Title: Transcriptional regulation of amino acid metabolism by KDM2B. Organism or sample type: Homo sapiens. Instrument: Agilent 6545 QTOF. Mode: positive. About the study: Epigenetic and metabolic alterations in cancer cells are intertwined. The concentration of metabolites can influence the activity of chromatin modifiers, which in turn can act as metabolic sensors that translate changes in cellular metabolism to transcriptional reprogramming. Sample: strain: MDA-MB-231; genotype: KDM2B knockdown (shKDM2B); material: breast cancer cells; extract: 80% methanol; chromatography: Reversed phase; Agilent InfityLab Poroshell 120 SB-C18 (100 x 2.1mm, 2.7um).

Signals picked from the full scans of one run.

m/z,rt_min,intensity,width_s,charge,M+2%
353.351,16.91,1.1e6,9,1,-
371.100,16.91,2.3e5,59,-,-
374.343,16.91,1.6e5,10,-,-
197.010,16.92,1.1e6,197,-,-
494.322,16.92,3.6e5,8,1,-
288.195,16.92,1.9e5,4,-,-
172.987,16.92,1.7e5,13,-,-
395.398,16.93,2.6e5,17,1,-
443.370,16.93,1.5e5,5,-,-
322.295,16.94,1.9e5,3,-,-
183.101,16.95,1.7e5,235,-,-
381.383,16.96,4.0e5,13,1,-
502.292,16.97,1.3e6,4,1,-
636.592,16.97,7.4e5,6,1,-
311.294,16.97,5.8e5,4,-,-
326.268,16.97,5.8e5,6,1,-
416.391,16.97,4.7e5,44,-,-
398.374,16.97,2.3e5,10,-,-
385.203,16.97,2.0e5,7,-,-
343.282,16.97,1.8e5,6,-,-
366.321,16.99,5.3e5,5,-,-
302.268,16.99,4.2e5,6,-,-
328.320,16.99,3.9e5,6,1,-
458.325,16.99,2.5e5,4,-,-
281.258,17.00,9.4e5,6,-,-
425.409,17.00,6.9e5,10,1,-
438.266,17.00,5.8e5,12,1,-
330.299,17.00,2.7e5,8,-,-
265.251,17.00,2.6e5,17,-,-
174.988,17.00,2.0e5,19,-,-
286.244,17.00,2.0e5,10,-,-
372.240,17.00,1.8e5,6,-,-
410.347,17.01,7.0e5,4,-,-
544.338,17.01,6.4e5,4,1,-
184.985,17.01,3.4e5,231,-,-
208.011,17.01,2.9e5,199,-,-
586.547,17.01,1.7e5,13,-,-
318.299,17.02,1.2e6,19,-,-
253.215,17.02,1.1e6,4,1,-
199.180,17.02,7.6e5,146,-,-
177.980,17.02,7.3e5,260,-,-
369.382,17.02,6.3e5,12,-,-
321.315,17.02,5.0e5,6,-,-
272.257,17.02,4.8e5,5,-,-
293.208,17.02,4.2e5,3,-,-
520.339,17.02,4.1e5,4,1,-
324.251,17.02,2.8e5,4,-,-
397.414,17.02,2.6e5,12,-,-
323.255,17.02,2.3e5,10,-,-
586.398,17.02,2.1e5,29,1,-
173.028,17.02,2.0e5,6,-,-
346.331,17.02,1.8e5,14,-,-
116.143,17.03,9.0e5,89,-,-
438.412,17.03,2.2e5,26,-,-
418.315,17.03,1.6e5,7,-,-
454.373,17.04,6.6e5,3,1,-
298.273,17.04,4.6e5,4,-,-
370.294,17.04,4.3e5,6,-,-
498.399,17.06,6.3e5,4,1,-
417.394,17.06,1.6e5,31,-,-
700.503,17.07,4.4e5,4,1,-
380.197,17.08,1.2e6,4,-,-
436.260,17.08,1.2e6,4,1,-
414.320,17.08,3.6e5,6,1,-
283.072,17.08,3.2e5,4,-,-
385.153,17.08,1.8e5,3,-,-
422.289,17.09,1.3e6,4,1,-
542.424,17.09,5.4e5,5,1,-
405.262,17.09,4.9e5,4,1,-
647.644,17.09,4.1e5,8,1,-
319.303,17.09,2.4e5,13,-,-
185.164,17.09,2.3e5,237,-,-
127.111,17.09,1.8e5,3,-,-
586.452,17.10,7.0e5,3,1,-
368.315,17.10,4.1e5,6,-,-
459.240,17.10,2.6e5,7,1,-
424.305,17.10,2.5e5,4,-,-
407.278,17.11,4.6e5,4,-,-
404.372,17.11,3.8e5,7,-,-
458.347,17.11,3.5e5,6,1,-
334.294,17.11,2.7e5,10,-,-
381.296,17.13,8.6e5,8,1,-
630.478,17.13,5.8e5,4,1,-
315.252,17.13,2.6e5,6,-,-
962.634,17.13,1.9e5,13,1,-
341.304,17.14,9.7e5,9,1,-
532.439,17.14,3.3e5,52,-,-
674.504,17.14,2.7e5,5,1,-
327.336,17.14,1.9e5,5,-,-
515.412,17.14,1.5e5,32,-,-
358.331,17.15,2.3e5,10,-,-
335.165,17.15,1.7e5,20,-,-
330.208,17.16,7.3e5,18,-,-
295.274,17.16,5.2e5,15,-,-
326.305,17.16,5.0e5,7,-,-
130.159,17.16,4.9e5,319,-,-
546.400,17.16,3.9e5,6,-,-
590.425,17.16,3.4e5,6,1,-
323.293,17.16,1.9e5,4,-,-
530.345,17.17,5.6e5,3,1,-
485.288,17.17,4.7e5,3,1,-
172.987,17.17,1.9e5,37,-,-
386.362,17.17,1.5e5,7,-,-
558.377,17.17,1.5e5,3,-,-
320.279,17.18,5.7e5,4,-,-
534.332,17.18,1.6e5,6,-,-
348.309,17.18,1.4e5,60,-,-
303.252,17.20,5.9e5,4,-,-
634.450,17.20,3.1e5,7,1,-
402.356,17.20,1.6e5,14,-,-
250.086,17.21,1.4e6,3,-,-
407.267,17.21,9.0e5,3,1,-
678.476,17.21,2.3e5,6,1,-
468.458,17.21,2.2e5,17,-,-
232.075,17.21,2.0e5,3,-,-
416.266,17.21,2.0e5,6,-,-
435.298,17.21,1.7e5,3,-,-
281.258,17.22,6.4e5,3,-,-
362.210,17.22,6.3e5,3,-,-
722.503,17.22,1.4e5,8,-,-
399.358,17.25,5.9e5,5,1,-
436.431,17.25,3.4e5,31,-,-
430.407,17.25,2.9e5,29,-,-
426.393,17.25,1.7e5,6,-,-
600.412,17.26,1.8e5,21,-,-
422.289,17.28,6.1e5,4,1,-
367.131,17.28,4.4e5,5,1,-
127.111,17.28,3.4e5,4,-,-
336.310,17.28,2.1e5,9,-,-
281.247,17.30,7.2e5,6,1,-
321.239,17.30,2.0e5,5,-,-
275.163,17.30,1.6e5,22,-,-
380.336,17.31,3.8e5,7,-,-
407.279,17.32,1.5e5,8,-,-
424.362,17.33,5.6e5,8,-,-
614.570,17.33,1.8e5,54,-,-
503.147,17.33,1.6e5,5,-,-
399.346,17.33,1.6e5,8,-,-
295.262,17.35,3.1e5,10,-,-
440.266,17.35,2.9e5,6,-,-
455.464,17.35,1.6e5,15,-,-
460.291,17.35,1.5e5,6,-,-
468.388,17.36,6.0e5,9,1,-
381.382,17.36,5.0e5,9,1,-
272.257,17.36,4.9e5,6,-,-
163.132,17.36,1.8e5,56,-,-
398.362,17.36,1.7e5,8,-,-
290.267,17.37,5.6e5,5,-,-
226.950,17.37,2.2e5,7,-,-
357.299,17.37,1.4e5,6,-,-
512.415,17.38,8.6e5,9,1,-
371.370,17.38,3.4e5,17,-,-
422.324,17.38,2.0e5,3,-,-
346.294,17.38,2.0e5,11,-,-
500.336,17.38,1.9e5,3,-,-
255.231,17.39,1.2e6,5,1,-
556.441,17.39,1.1e6,9,1,-
688.520,17.39,9.8e5,8,1,13
181.049,17.39,8.0e5,8,-,-
645.496,17.39,5.8e5,8,1,-
732.545,17.39,5.7e5,8,1,-
389.268,17.39,2.7e5,6,-,-
413.265,17.39,2.7e5,6,-,-
522.436,17.39,2.7e5,23,-,-
539.414,17.39,1.7e5,4,-,-
275.257,17.40,6.9e5,4,1,-
292.283,17.40,6.3e5,4,-,-
300.289,17.40,2.7e5,3,-,-
227.211,17.40,1.8e5,87,-,-
627.467,17.42,2.6e5,8,1,-
583.440,17.42,2.1e5,5,-,-
548.486,17.42,1.8e5,20,-,-
468.458,17.43,2.5e5,3,-,-
776.573,17.43,2.4e5,8,-,-
482.368,17.43,1.4e5,31,-,-
269.247,17.44,7.5e5,5,1,-
422.289,17.44,4.2e5,5,1,-
405.262,17.44,2.9e5,3,-,-
319.284,17.44,2.1e5,3,-,-
287.257,17.44,1.7e5,4,-,-
314.276,17.44,1.5e5,4,-,-
263.236,17.45,3.7e5,5,-,-
321.239,17.45,2.4e5,5,-,-
315.307,17.45,2.0e5,19,-,-
380.336,17.46,4.8e5,4,1,-
417.335,17.46,2.3e5,6,-,-
334.294,17.46,1.9e5,6,-,-
454.291,17.46,1.5e5,3,-,-
736.540,17.47,7.3e5,27,-,-
480.307,17.47,6.5e5,4,1,-
285.241,17.47,5.1e5,7,-,-
764.573,17.47,3.8e5,27,-,-
286.273,17.47,3.4e5,5,-,-
302.268,17.47,2.8e5,4,-,-
301.273,17.47,2.1e5,4,-,-
424.362,17.49,6.6e5,3,-,-
348.274,17.49,3.0e5,5,-,-
335.252,17.49,1.4e5,3,-,-
180.050,17.49,1.4e5,20,-,-
468.388,17.50,5.3e5,3,-,-
414.299,17.51,9.8e5,4,1,-
389.268,17.51,6.0e5,3,1,-
122.975,17.51,4.0e5,10,-,-
323.256,17.51,1.7e5,26,-,-
452.336,17.51,1.6e5,4,-,-
554.174,17.52,2.8e5,6,1,36
311.257,17.52,1.9e5,8,-,-
534.434,17.53,5.7e5,22,1,13
340.320,17.53,4.0e5,3,-,-
371.315,17.54,9.2e5,6,1,-
387.365,17.54,5.5e5,69,-,-
388.341,17.54,5.3e5,8,-,-
357.310,17.54,2.1e5,4,-,-
134.958,17.54,1.9e5,10,-,-
280.263,17.56,4.9e5,4,-,-
416.373,17.56,2.7e5,9,-,-
130.987,17.57,3.8e5,283,-,-
114.091,17.57,1.8e5,8,-,-
300.289,17.57,1.7e5,5,-,-
386.362,17.58,9.4e5,12,-,-
709.513,17.58,8.2e5,27,1,-
737.545,17.58,4.2e5,26,1,-
414.411,17.58,3.3e5,31,-,-
750.556,17.58,2.6e5,26,-,-
397.378,17.58,2.1e5,6,-,-
765.576,17.58,2.0e5,27,-,-
685.434,17.58,2.0e5,22,1,-
455.464,17.58,1.8e5,4,-,-
604.335,17.58,1.5e5,8,-,-
906.572,17.59,1.6e5,5,1,-
524.298,17.59,1.5e5,4,-,-
169.085,17.60,2.2e5,357,-,-
530.322,17.61,3.1e5,4,-,-
587.309,17.61,1.5e5,5,-,-
421.321,17.63,9.8e5,46,1,-
368.424,17.63,7.6e5,5,1,-
314.268,17.63,5.3e5,4,-,-
441.297,17.63,5.2e5,45,1,-
472.453,17.63,4.8e5,80,1,-
682.486,17.63,4.2e5,27,1,-
493.407,17.63,3.9e5,42,-,-
334.294,17.63,3.1e5,5,-,-
274.273,17.63,3.1e5,142,-,-
317.267,17.63,3.1e5,3,-,-
520.435,17.63,2.4e5,41,-,-
284.266,17.64,2.6e5,13,-,-
354.408,17.64,2.3e5,4,-,-
298.273,17.64,2.1e5,5,-,-
455.446,17.64,1.8e5,3,-,-
316.283,17.65,7.7e5,8,-,-
344.315,17.65,3.6e5,6,-,-
275.163,17.65,2.0e5,21,-,-
301.273,17.65,1.5e5,4,-,-
313.273,17.66,9.3e5,5,-,-
255.231,17.66,7.3e5,5,-,-
272.257,17.66,5.9e5,4,1,-
253.252,17.66,2.4e5,6,-,-
321.239,17.66,1.8e5,4,-,-
492.404,17.67,1.2e6,47,-,-
327.299,17.67,4.3e5,4,-,-
480.307,17.67,3.2e5,5,1,-
395.355,17.67,2.0e5,11,-,-
466.379,17.67,2.0e5,22,-,-
287.236,17.67,1.8e5,8,-,-
328.283,17.67,1.5e5,10,-,-
251.046,17.68,4.6e5,11,1,-
458.438,17.69,2.0e5,70,-,-
465.376,17.71,1.1e6,49,-,-
548.451,17.71,2.6e5,12,1,-
384.346,17.71,2.3e5,5,-,-
417.299,17.71,1.9e5,16,-,-
430.387,17.72,1.7e5,10,-,-
306.299,17.72,1.6e5,13,-,-
300.289,17.73,7.3e5,5,1,-
242.211,17.73,5.2e5,59,-,-
293.174,17.73,2.0e5,35,-,-
270.278,17.73,1.4e5,5,-,-
597.455,17.74,4.7e5,10,1,-
586.398,17.74,3.5e5,77,-,-
269.258,17.74,2.5e5,10,-,-
327.288,17.74,1.8e5,10,-,-
494.172,17.74,1.7e5,7,-,-
554.434,17.74,1.6e5,9,-,-
582.592,17.75,9.9e5,26,1,10
702.534,17.75,8.3e5,10,1,11
350.326,17.75,5.0e5,10,1,-
641.483,17.75,3.0e5,9,1,-
391.202,17.76,8.4e5,8,1,-
394.352,17.76,7.7e5,10,-,-
746.560,17.76,5.2e5,9,1,-
367.335,17.76,3.1e5,7,-,-
381.383,17.76,2.8e5,6,-,-
436.261,17.76,2.5e5,6,-,-
790.589,17.76,1.9e5,9,-,-
408.229,17.76,1.6e5,10,-,-
452.336,17.76,1.5e5,15,-,-
438.377,17.78,1.1e6,11,1,-
403.351,17.78,1.9e5,7,-,-
312.288,17.79,1.5e5,3,-,-
426.323,17.79,1.4e5,6,-,-
174.988,17.79,1.4e5,19,-,-
200.164,17.80,8.2e5,5,-,-
286.273,17.80,1.9e5,5,-,-
172.987,17.80,1.5e5,10,-,-
539.542,17.81,1.0e6,26,-,-
341.360,17.81,7.6e5,10,1,-
251.236,17.81,4.5e5,5,-,-
157.133,17.81,3.8e5,333,-,-
390.311,17.81,1.9e5,6,-,-
311.293,17.81,1.8e5,9,-,-
553.429,17.82,5.2e5,10,-,-
346.294,17.82,3.6e5,10,1,-
348.274,17.82,3.1e5,4,-,-
201.006,17.82,2.6e5,174,-,-
622.407,17.82,2.2e5,5,-,-
220.182,17.82,1.7e5,29,-,-
521.357,17.82,1.5e5,8,-,-
476.299,17.83,6.8e5,11,-,-
550.379,17.83,4.8e5,6,1,-
548.386,17.83,2.8e5,11,-,-
375.309,17.83,2.8e5,3,-,-
578.412,17.83,1.7e5,6,-,-
477.291,17.85,1.3e6,6,-,-
492.322,17.85,9.6e5,8,1,-
269.247,17.86,2.9e5,10,-,-
399.346,17.86,1.7e5,17,-,-
509.504,17.87,8.3e5,16,1,-
309.289,17.87,6.5e5,10,-,-
520.353,17.87,3.8e5,11,-,-
301.320,17.87,3.1e5,3,-,-
330.299,17.87,3.0e5,10,-,-
314.276,17.87,2.2e5,7,-,-
139.042,17.87,1.8e5,36,-,-
469.462,17.87,1.8e5,20,-,-
353.266,17.87,1.7e5,4,-,-
497.277,17.87,1.6e5,13,-,-
278.245,17.87,1.5e5,3,-,-
442.442,17.88,1.4e6,54,1,-
86.097,17.88,5.2e5,222,-,-
323.305,17.89,1.5e5,27,-,-
299.257,17.90,1.5e6,5,-,-
316.283,17.90,1.1e6,4,1,-
243.194,17.90,1.7e5,52,-,-
108.081,17.90,1.6e5,188,-,-
281.247,17.92,6.3e5,5,-,-
354.336,17.92,5.6e5,5,1,-
300.289,17.92,4.7e5,6,-,-
321.239,17.92,1.7e5,4,-,-
367.335,17.93,2.8e5,6,1,-
481.473,17.93,1.5e5,9,-,-
344.224,17.94,5.8e5,15,1,-
371.369,17.94,5.4e5,47,-,-
468.457,17.94,4.5e5,34,-,-
471.478,17.94,2.6e5,36,-,-
410.388,17.94,2.4e5,63,-,-
579.581,17.94,1.5e5,37,-,-
312.325,17.95,1.5e5,30,-,-
353.340,17.96,4.0e5,4,-,-
370.367,17.96,3.4e5,6,-,-
406.303,17.96,1.4e5,13,-,-
492.404,17.97,7.9e5,13,1,-
403.351,17.97,4.0e5,4,1,-
215.163,17.97,2.9e5,5,-,-
915.820,17.97,1.6e5,31,-,-
216.159,17.98,6.6e5,5,1,-
508.420,17.98,3.5e5,82,-,-
520.435,17.98,2.5e5,10,-,-
512.503,17.98,2.1e5,4,-,-
349.257,18.00,6.0e5,33,-,-
730.451,18.01,3.2e5,4,1,-
450.356,18.01,2.6e5,40,1,-
455.446,18.01,2.2e5,33,-,-
163.111,18.01,2.2e5,6,-,-
103.131,18.02,1.5e6,216,-,-
444.421,18.02,1.4e6,83,1,-
386.304,18.02,8.9e5,3,-,-
470.475,18.02,6.9e5,43,-,-
89.116,18.02,4.8e5,207,-,-
477.415,18.02,4.8e5,49,-,-
383.350,18.02,4.5e5,3,-,-
536.164,18.02,4.0e5,8,1,28
506.420,18.02,4.0e5,46,1,-
425.380,18.02,3.4e5,74,-,-
611.626,18.02,2.8e5,38,-,-
400.378,18.02,2.6e5,7,-,-
638.654,18.02,2.3e5,36,-,-
117.102,18.02,2.2e5,7,-,-
237.078,18.02,1.8e5,65,-,-
667.534,18.02,1.7e5,51,-,-
455.312,18.02,1.6e5,32,-,-
587.399,18.02,1.6e5,45,-,-
630.565,18.02,1.5e5,34,-,-
397.367,18.02,1.4e5,12,-,-
351.289,18.03,1.8e5,4,-,-
258.278,18.04,3.4e5,109,-,-
333.243,18.04,1.8e5,40,-,-
610.622,18.05,7.3e5,33,-,-
376.341,18.05,5.8e5,6,1,-
123.047,18.05,5.7e5,49,-,-
374.305,18.05,5.2e5,4,-,-
